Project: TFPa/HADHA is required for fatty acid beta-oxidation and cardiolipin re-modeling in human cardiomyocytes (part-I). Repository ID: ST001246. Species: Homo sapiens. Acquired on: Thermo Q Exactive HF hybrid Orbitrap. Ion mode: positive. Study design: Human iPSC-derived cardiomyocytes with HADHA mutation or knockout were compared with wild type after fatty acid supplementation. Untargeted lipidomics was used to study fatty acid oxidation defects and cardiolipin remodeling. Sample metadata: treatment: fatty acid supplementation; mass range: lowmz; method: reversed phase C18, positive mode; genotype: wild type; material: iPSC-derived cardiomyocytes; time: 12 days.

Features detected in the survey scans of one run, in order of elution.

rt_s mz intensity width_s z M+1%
388 704.5592 3.4e6 5 1 44
391 835.6660 1.7e7 6 1 50
391 730.5745 1.4e7 4 1 45
393 813.6845 1.7e8 5 1 53
393 798.6006 5.2e6 5 1 46
394 787.6687 6.3e7 5 1 51
395 790.6316 3.3e6 3 1 43
396 809.6507 6.9e6 4 1 50
396 816.6475 4.4e6 5 1 49
398 149.0233 2.7e7 13 1 8
398 579.5821 3.3e6 3 1 38
398 548.5036 4.5e7 4 1 40
398 576.5352 5.2e6 4 1 41
398 475.4144 3.0e6 4 1 41
398 553.4589 2.3e6 4 1 46
400 131.1623 2.3e6 6 - -
402 149.0233 2.2e7 3 - -
402 163.1328 3.4e6 20 - -
403 591.4958 7.2e6 4 1 39
403 586.5404 3.6e6 4 1 37
404 149.0233 2.7e7 2 - -
405 579.5823 4.7e6 5 1 43
405 163.1328 3.3e6 2 - -
407 149.0233 2.9e7 4 1 8
407 612.5561 1.2e7 4 1 38
407 617.5115 9.3e6 4 1 43
408 662.5719 2.6e7 4 1 48
408 667.5272 2.2e7 4 1 44
408 690.6041 3.0e6 4 1 49
410 638.5720 3.9e6 5 1 42
410 832.6639 2.2e6 5 1 52
411 643.5274 3.2e6 8 1 47
411 782.6060 3.0e6 5 1 51
414 131.1624 2.4e6 16 - -
415 646.6133 3.0e6 5 1 45
416 163.1328 3.6e6 11 - -
416 668.5953 2.8e6 5 1 44
418 149.0233 2.2e7 4 - -
418 158.0270 1.0e7 107 - -
418 141.0004 3.3e6 78 - -
421 149.0233 2.3e7 3 - -
423 149.0233 2.5e7 7 1 9
423 163.1328 3.7e6 21 - -
425 593.5980 6.7e7 4 1 43
425 680.7030 1.9e7 4 1 49
425 615.5798 1.3e7 4 1 41
425 694.7186 8.4e6 4 1 49
425 638.6568 5.0e6 4 1 44
431 149.0234 2.3e7 3 - -
431 269.2263 3.2e6 4 1 23
434 815.7004 2.1e7 4 1 50
434 837.6821 6.2e6 4 1 48
434 149.0234 2.5e7 8 - -
441 163.1328 3.2e6 10 - -
446 645.5431 2.4e6 4 1 48
448 670.6111 1.0e7 5 1 48
448 647.4591 8.7e6 4 1 46
448 648.6291 1.4e7 4 1 47
448 630.6184 3.9e6 4 1 43
450 163.1329 3.3e6 7 - -
451 622.6134 4.7e6 4 1 40
451 644.5954 3.4e6 4 1 43
452 149.0234 2.7e7 16 - -
453 131.1624 2.6e6 11 - -
459 149.0234 2.3e7 4 - -
461 163.1329 3.3e6 21 - -
463 149.0234 2.6e7 8 - -
464 269.2264 2.7e7 6 1 22
475 149.0234 2.8e7 7 - -
475 413.2662 4.3e6 78 1 27
480 163.1328 3.3e6 17 - -
489 131.1623 2.8e6 5 - -
489 149.0234 3.2e7 8 1 9
489 672.6266 7.0e6 5 1 46
489 650.6446 6.5e6 4 1 47
496 149.0234 2.5e7 4 - -
496 131.1624 2.9e6 12 - -
498 163.1328 3.4e6 11 - -
499 149.0234 2.7e7 2 1 9
502 149.0234 2.7e7 5 - -
504 269.2264 8.3e6 5 1 23
506 149.0234 2.5e7 3 - -
508 163.1328 3.0e6 6 - -
508 149.0233 2.6e7 2 - -
511 163.1328 3.3e6 55 - -
512 149.0234 3.0e7 6 - -
516 149.0233 2.6e7 4 - -
516 301.1411 1.7e7 79 1 17
516 131.1623 2.9e6 3 - -
522 131.1624 2.7e6 8 - -
523 149.0234 3.1e7 8 - -
528 149.0234 3.5e7 10 1 8
529 131.1624 2.9e6 8 - -
532 882.7335 1.9e7 4 1 66
532 599.5034 1.3e7 5 - -
533 600.5067 5.8e6 5 - -
539 149.0234 3.0e7 3 - -
546 149.0234 3.3e7 8 - -
546 301.1410 1.2e7 13 1 17
546 413.2662 2.9e6 13 1 27
552 149.0234 3.3e7 12 1 9
553 599.5034 3.9e6 7 - -
553 601.5191 3.0e6 6 1 46
557 880.7180 2.9e7 4 1 67
557 863.6915 6.1e6 5 1 72
557 950.7959 2.5e6 5 1 74
558 885.6731 3.8e6 5 1 64
564 149.0234 3.2e7 6 - -
567 163.1328 3.1e6 7 - -
570 920.7702 2.2e6 7 1 68
573 149.0234 3.6e7 14 - -
575 131.1624 3.0e6 15 - -
577 896.7703 5.0e6 4 1 61
580 163.1328 3.2e6 19 - -
584 946.7859 2.4e6 5 1 74
584 920.7704 2.3e6 5 1 63
586 131.1627 3.0e6 2 1 8
587 149.0234 3.3e7 13 - -
587 301.1410 1.1e7 33 1 16
587 413.2662 2.5e6 33 1 29
589 870.7548 2.5e6 8 - -
591 901.7256 4.6e6 5 - -
591 794.7233 2.5e6 5 1 47
592 163.1328 3.1e6 12 - -
593 922.7859 1.3e7 5 1 70
593 896.7703 1.3e7 4 1 65
593 902.7289 2.5e6 5 - -
593 927.7413 4.1e6 6 1 63
595 820.7391 6.5e6 6 1 61
595 825.6945 2.2e6 5 1 56
597 846.7548 8.7e6 7 1 61
597 851.7101 3.1e6 7 1 62
598 149.0234 3.4e7 13 - -
600 872.7703 3.3e7 4 1 61
600 898.7858 3.0e7 5 1 68
600 877.7255 8.4e6 5 1 59
600 903.7411 8.0e6 5 1 58
600 942.8485 2.5e6 4 1 66
603 948.8015 3.8e6 18 1 77
605 974.8173 3.3e6 5 1 69
611 955.7719 3.2e6 6 1 63
611 948.8015 3.2e6 5 1 62
613 950.8167 1.5e7 5 1 68
614 872.7702 2.6e7 4 1 61
614 877.7254 5.4e6 4 1 63
614 131.1623 3.3e6 9 - -
614 898.7859 4.0e7 5 1 64
614 924.8014 2.5e7 9 1 68
614 903.7411 7.5e6 6 1 67
614 929.7568 4.8e6 11 - -
614 968.8643 2.2e6 6 1 71
615 163.1328 3.2e6 15 - -
616 796.7390 6.2e6 4 1 55
616 369.3515 3.9e6 5 1 34
616 930.7595 3.1e6 10 - -
616 666.6184 2.6e6 4 1 48
618 824.7612 3.1e6 6 1 18
618 827.7099 3.0e6 5 1 61
620 149.0233 3.5e7 10 - -
620 822.7546 1.8e7 6 1 55
620 854.7285 4.9e6 5 - -
621 848.7702 1.0e8 5 1 60
621 853.7253 9.0e6 5 - -
621 918.8479 7.0e6 5 1 59
621 932.8630 2.7e6 5 1 67
622 163.1328 2.8e6 2 - -
623 874.7857 1.2e8 5 1 63
623 944.8637 7.9e6 5 1 63
623 958.8789 2.9e6 5 1 73
623 879.7408 9.9e6 6 1 60
623 1002.8483 2.7e6 5 1 76
624 900.8011 6.6e7 6 1 67
624 970.8790 3.9e6 6 1 71
624 984.8947 2.2e6 6 - -
626 149.0233 3.9e7 4 1 9
626 905.7565 9.4e6 8 1 62
626 163.1328 3.1e6 3 - -
627 149.0233 3.5e7 2 - -
629 976.8326 3.4e6 4 1 73
632 149.0233 3.6e7 5 - -
634 926.8171 3.7e7 5 1 66
634 952.8326 2.4e7 4 1 68
634 931.7723 7.5e6 8 1 64
634 957.7880 4.7e6 6 1 73
634 131.1623 3.3e6 5 - -
634 996.8951 2.4e6 5 1 81
638 149.0233 4.0e7 6 - -
638 301.1410 7.4e6 6 1 17
638 163.1328 3.3e6 20 - -
640 926.8169 3.2e7 4 1 68
640 900.8013 1.9e7 5 1 68
641 829.7255 3.2e6 4 - -
642 850.7858 2.1e8 5 1 59
642 824.7701 7.5e7 4 1 53
642 920.8635 1.4e7 4 1 64
642 855.7406 1.0e7 5 1 56
642 894.8481 6.1e6 3 1 58
642 978.8480 4.7e6 10 1 65
642 934.8783 4.7e6 4 1 63
642 212.6925 2.2e6 5 2 16
643 876.8013 1.8e8 6 1 62
643 947.8825 6.8e6 6 - -
643 577.5181 2.1e6 5 1 41
645 369.3513 2.0e7 5 1 29
645 946.8791 1.0e7 6 - -
645 879.8110 8.1e6 6 1 17
645 668.6339 3.4e6 5 1 52
645 948.8857 2.3e6 6 1 22
646 902.8167 1.1e8 5 1 65
646 881.7563 1.2e7 7 1 63
646 972.8951 6.3e6 5 1 71
646 960.8942 3.3e6 7 1 70
647 929.8355 1.3e7 10 1 37
647 907.7721 8.8e6 6 1 56
647 986.9102 2.2e6 5 1 69
649 149.0233 3.6e7 9 - -
650 163.1328 3.6e6 10 - -
651 928.8324 2.0e7 10 - -
651 933.7881 4.3e6 5 1 72
653 869.8328 8.5e6 5 1 58
655 834.7911 4.1e6 5 1 56
655 131.1623 3.3e6 17 - -
655 860.8066 2.8e6 5 1 64
657 954.8482 1.3e7 5 1 69
657 959.8037 3.4e6 6 1 65
657 980.8635 3.3e6 6 1 77
661 149.0233 3.3e7 5 - -
661 301.1409 1.0e7 8 - -
661 413.2661 2.3e6 8 1 27
661 163.1328 3.7e6 6 - -
663 149.0233 3.3e7 3 - -
663 131.1623 3.5e6 13 - -
665 857.7569 3.1e6 5 1 54
665 852.8014 3.1e7 5 1 59
665 163.1328 3.3e6 18 - -
665 912.8377 2.5e6 4 1 71
665 922.8792 2.4e6 5 1 65
667 158.0270 1.2e7 99 1 6
667 878.8171 6.7e7 5 1 62
667 948.8950 4.1e6 6 1 70
667 904.8326 5.4e7 5 1 64
667 930.8478 1.5e7 5 1 67
667 883.7722 5.5e6 6 1 58
667 974.9106 2.8e6 5 1 83
669 909.7878 5.8e6 6 1 62
671 149.0233 3.6e7 6 1 9
672 369.3518 3.9e6 5 1 31
673 722.6811 3.4e6 4 1 59
674 367.3358 8.8e6 4 1 29
675 956.8638 5.5e6 7 1 64
675 810.7909 5.2e6 5 1 60
675 982.8792 2.3e6 7 - -
675 563.5397 3.7e6 5 - -
675 537.5241 3.6e6 5 1 37
675 149.0233 3.4e7 2 - -
676 836.8066 1.3e7 5 1 64
676 862.8222 7.7e6 6 1 62
676 841.7620 4.9e6 5 1 59
676 867.7775 2.8e6 6 1 61
676 815.7463 2.1e6 5 - -
678 149.0233 3.7e7 5 - -
681 301.1410 1.3e7 17 1 18
681 413.2661 2.9e6 18 1 27
683 149.0233 3.9e7 6 1 8
683 163.1328 3.1e6 3 - -
685 150.0266 3.1e6 3 - -
688 911.8036 2.6e6 5 - -
689 906.8482 1.1e7 5 1 62
689 880.8327 7.3e6 5 1 58
689 932.8639 5.7e6 6 1 70
689 958.8794 3.0e6 7 1 59
690 149.0233 3.7e7 4 - -
691 366.2638 8.7e6 170 - -
691 380.2794 4.1e6 48 1 22
694 149.0233 3.3e7 3 - -
695 386.3776 3.2e6 5 1 28
695 203.1794 2.2e6 5 - -
696 724.6968 2.8e8 5 1 54
696 1076.0138 9.7e6 5 1 85
696 161.1324 5.4e6 5 - -
696 181.1707 2.8e6 5 2 13
697 369.3515 8.2e8 5 1 30
697 243.2106 4.7e6 5 1 18
697 257.2262 2.5e6 5 1 25
698 729.6517 1.8e7 7 1 55
698 864.8379 1.1e7 5 1 69
698 838.8219 8.3e6 4 1 49
698 565.5551 3.8e6 4 1 44
698 175.1481 3.0e6 5 1 18
699 149.0233 3.4e7 3 - -
701 149.0233 4.2e7 4 1 10
702 131.1623 3.4e6 19 - -
703 301.1410 1.2e7 25 1 18
706 163.1328 3.2e6 28 - -
707 960.8953 2.2e6 5 1 66
709 149.0233 4.4e7 6 1 9
711 413.2662 3.0e6 23 - -
712 149.0233 4.4e7 3 - -
715 150.0267 4.2e6 5 - -
715 131.1623 3.7e6 3 - -
716 369.3516 2.8e6 3 1 29
718 149.0234 5.2e7 6 - -
722 149.0234 5.1e7 4 - -
724 149.0234 5.1e7 2 - -
727 149.0233 5.7e7 3 1 9
729 131.1624 4.5e6 17 - -
732 149.0233 6.2e7 3 1 8
734 205.0860 1.9e7 62 - -
734 163.1328 3.2e6 22 - -
734 211.1936 2.7e6 40 - -
736 149.0233 6.0e7 3 - -
736 131.1623 4.9e6 8 - -
738 279.1591 9.8e7 62 1 18
738 149.0233 6.8e7 2 1 8
738 391.2842 1.9e7 68 1 26
738 380.2795 6.3e6 60 - -
738 206.0893 2.3e6 61 - -
739 149.0233 5.9e7 4 - -
740 141.0004 3.7e6 108 - -
741 369.3515 4.7e7 3 1 28
741 1045.0045 1.4e7 2 1 77
741 1027.9783 3.0e6 3 1 81
741 1115.0827 2.9e6 3 1 83
741 1049.9599 2.4e6 3 1 76
745 149.0234 6.2e7 15 - -
745 366.2638 1.7e7 51 1 24
745 479.3925 3.1e6 46 - -
745 492.4046 2.8e6 51 - -
748 131.1623 5.1e6 3 - -
750 163.1328 3.1e6 9 - -
751 478.3891 8.4e6 47 - -
751 209.0809 4.9e6 17 1 11
751 191.0703 3.9e6 17 1 12
754 158.0270 1.1e7 38 - -
757 150.0267 5.2e6 7 - -
760 130.1591 6.2e7 64 1 9
761 301.1411 1.4e7 7 1 17
761 228.1050 3.8e6 21 1 10
761 413.2662 2.8e6 9 1 28
762 226.9515 5.8e6 2 - -
762 317.1150 2.2e6 2 1 17
763 186.0582 3.0e7 3 1 7
766 163.1329 2.9e6 14 - -
